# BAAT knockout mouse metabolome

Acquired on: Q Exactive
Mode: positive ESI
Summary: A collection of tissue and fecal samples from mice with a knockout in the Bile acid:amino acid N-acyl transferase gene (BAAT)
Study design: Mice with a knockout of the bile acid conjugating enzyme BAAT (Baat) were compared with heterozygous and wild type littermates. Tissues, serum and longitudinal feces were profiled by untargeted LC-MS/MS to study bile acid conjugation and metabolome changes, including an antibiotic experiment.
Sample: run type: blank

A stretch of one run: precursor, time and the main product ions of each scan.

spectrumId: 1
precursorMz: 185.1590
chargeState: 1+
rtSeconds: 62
masses: [74.0963, 116.9718, 117.9796, 132.9667, 161.9692]
heights: [100, 20, 25, 5, 4]

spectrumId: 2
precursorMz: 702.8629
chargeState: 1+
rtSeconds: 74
masses: [90.9765, 158.9640, 226.9512, 294.9389, 362.9253, 430.9144]
heights: [100, 38, 60, 6, 24, 10]

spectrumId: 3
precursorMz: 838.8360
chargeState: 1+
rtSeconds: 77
masses: [90.9766, 158.9639, 226.9512, 362.9253, 430.9135]
heights: [100, 52, 49, 19, 14]

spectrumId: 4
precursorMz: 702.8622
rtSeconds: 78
masses: [90.9765, 158.9639, 226.9511, 294.9379, 362.9255, 430.9122]
heights: [100, 45, 79, 9, 31, 9]

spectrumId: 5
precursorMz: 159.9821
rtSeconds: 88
masses: [82.0136, 91.0239, 100.0242, 109.0345, 113.9636, 114.0399, 118.0348, 131.9741, 132.0504, 136.0454]
heights: [27, 16, 100, 10, 17, 35, 56, 8, 36, 5]

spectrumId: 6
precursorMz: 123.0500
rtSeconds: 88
masses: [58.9535, 88.0041, 89.0018, 97.0095, 98.0071, 106.0147, 106.9435, 115.9640, 116.9719, 117.9594]
heights: [14, 82, 48, 100, 61, 11, 9, 32, 16, 18]

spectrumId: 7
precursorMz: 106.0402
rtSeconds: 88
masses: [62.0238, 71.0290, 72.0277, 78.0368, 80.0342, 81.0330, 87.0039, 88.0041, 97.0094, 100.0242]
heights: [4, 100, 22, 5, 24, 5, 8, 46, 41, 6]

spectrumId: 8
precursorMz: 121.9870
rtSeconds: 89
masses: [57.9350, 88.0041, 95.0123, 97.0094, 104.0173, 106.0147, 107.9714, 115.9640, 116.9718, 117.9795]
heights: [26, 78, 4, 100, 4, 13, 15, 27, 12, 7]

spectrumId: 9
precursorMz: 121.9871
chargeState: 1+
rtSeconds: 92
masses: [57.9350, 87.0037, 88.0041, 97.0095, 106.0147, 107.9715, 113.9638, 115.9640, 116.9718, 117.9798]
heights: [14, 8, 68, 100, 11, 8, 4, 29, 14, 5]

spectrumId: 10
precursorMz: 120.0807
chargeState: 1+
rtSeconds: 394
masses: [103.0543, 120.0808]
heights: [40, 100]

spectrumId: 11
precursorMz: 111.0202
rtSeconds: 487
masses: [70.0651, 83.0604, 88.0041, 97.0093, 111.0197]
heights: [91, 28, 58, 100, 25]

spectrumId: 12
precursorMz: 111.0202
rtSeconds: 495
masses: [70.0651, 83.0601, 88.0043, 97.0095]
heights: [99, 36, 42, 100]

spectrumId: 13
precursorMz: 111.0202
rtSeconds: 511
masses: [70.0650, 93.0448]
heights: [100, 24]

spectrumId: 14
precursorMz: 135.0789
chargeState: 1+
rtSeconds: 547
masses: [93.0446, 94.0525, 94.1059, 95.0604, 135.0789]
heights: [100, 72, 5, 13, 92]
